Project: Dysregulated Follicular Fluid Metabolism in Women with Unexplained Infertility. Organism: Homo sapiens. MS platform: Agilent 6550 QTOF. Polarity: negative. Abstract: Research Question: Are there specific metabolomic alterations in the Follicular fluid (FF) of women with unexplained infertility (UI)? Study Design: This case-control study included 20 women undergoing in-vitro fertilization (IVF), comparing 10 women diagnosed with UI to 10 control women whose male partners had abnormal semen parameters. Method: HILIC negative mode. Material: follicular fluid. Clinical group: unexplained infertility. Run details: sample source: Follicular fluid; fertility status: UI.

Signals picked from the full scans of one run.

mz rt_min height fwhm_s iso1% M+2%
787.002 22.23 8.8e2 29 - -
576.999 22.23 8.8e2 39 - -
356.988 22.23 7.4e2 19 - -
490.998 22.23 6.7e2 12 - -
847.027 22.28 1.1e3 60 - -
993.043 22.28 9.7e2 14 - -
327.012 22.28 9.3e2 39 - -
332.994 22.28 9.1e2 41 - -
126.028 22.28 8.4e2 32 - -
228.987 22.28 8.1e2 31 - -
666.035 22.28 8.1e2 31 - -
601.006 22.28 7.9e2 37 - -
558.196 22.28 7.9e2 41 - -
912.027 22.28 7.2e2 18 - -
987.038 22.29 9.5e2 32 - -
999.030 22.29 9.4e2 36 - -
558.995 22.29 8.7e2 9 - -
574.999 22.29 8.6e2 21 - -
729.014 22.29 8.4e2 53 - -
129.009 22.29 8.2e2 27 - -
609.002 22.29 7.8e2 51 - -
517.004 22.29 7.7e2 19 - -
976.030 22.29 6.6e2 39 - -
192.994 22.31 1.4e3 14 - -
549.001 22.31 9.0e2 68 - -
689.010 22.31 8.9e2 93 - -
372.993 22.31 7.7e2 31 - -
197.005 22.31 7.1e2 17 - -
532.999 22.31 7.0e2 14 - -
498.999 22.31 6.9e2 13 - -
236.097 22.33 1.1e3 44 - -
789.015 22.33 1.0e3 59 - -
807.008 22.33 9.3e2 11 - -
605.000 22.33 8.8e2 24 - -
825.021 22.33 8.4e2 43 - -
463.000 22.33 8.3e2 14 - -
320.996 22.33 8.0e2 28 - -
850.022 22.33 6.5e2 18 - -
182.991 22.38 1.3e3 29 - -
295.132 22.38 1.3e3 29 - -
793.006 22.38 1.1e3 30 - -
354.198 22.38 1.0e3 19 - -
318.058 22.38 9.9e2 21 - -
623.000 22.38 9.6e2 36 - -
667.018 22.38 9.1e2 67 - -
979.021 22.38 8.5e2 12 - -
438.276 22.38 8.1e2 10 - -
555.003 22.38 7.7e2 41 - -
860.029 22.38 7.5e2 12 - -
884.033 22.38 7.5e2 16 - -
303.195 22.42 1.1e3 26 - -
819.007 22.42 9.7e2 22 - -
230.985 22.42 9.3e2 32 - -
573.000 22.42 8.9e2 44 - -
873.021 22.42 8.6e2 24 - -
525.003 22.42 8.5e2 25 - -
617.006 22.42 8.2e2 32 - -
635.012 22.42 7.7e2 12 - -
383.347 22.47 1.3e3 46 - -
213.015 22.47 1.2e3 26 - -
154.992 22.47 1.0e3 13 - -
529.003 22.47 9.4e2 28 - -
356.991 22.47 8.9e2 17 - -
283.105 22.47 8.7e2 13 - -
960.037 22.47 6.8e2 39 - -
723.009 22.48 1.0e3 25 - -
484.999 22.48 8.4e2 71 - -
667.006 22.48 8.0e2 20 - -
502.209 22.48 7.8e2 15 - -
289.065 22.50 1.2e3 47 - -
282.036 22.50 9.5e2 43 - -
657.002 22.50 8.3e2 32 - -
210.838 22.50 7.4e2 23 - -
516.997 22.50 6.8e2 14 - -
331.092 22.54 1.5e3 49 - -
665.011 22.54 9.5e2 49 - -
373.090 22.54 9.2e2 15 - -
645.003 22.54 8.4e2 26 - -
757.008 22.54 8.0e2 16 - -
499.356 22.54 8.0e2 23 - -
903.013 22.54 7.9e2 23 - -
527.002 22.54 7.9e2 42 - -
282.091 22.54 6.7e2 8 - -
377.007 22.61 9.5e2 20 - -
969.039 22.61 8.2e2 19 - -
994.037 22.61 6.9e2 19 - -
375.013 22.65 1.4e3 22 - -
190.954 22.65 1.2e3 20 - -
741.012 22.65 9.2e2 53 - -
603.005 22.65 8.3e2 56 - -
164.835 22.65 6.7e2 32 - -
621.001 22.67 9.6e2 9 - -
807.018 22.67 9.0e2 25 - -
370.995 22.67 8.9e2 24 - -
398.225 22.67 6.7e2 24 - -
898.031 22.67 6.6e2 13 - -
438.275 22.67 6.5e2 13 - -
536.999 22.70 7.7e2 14 - -
590.998 22.70 7.7e2 21 - -
423.147 22.70 7.5e2 17 - -
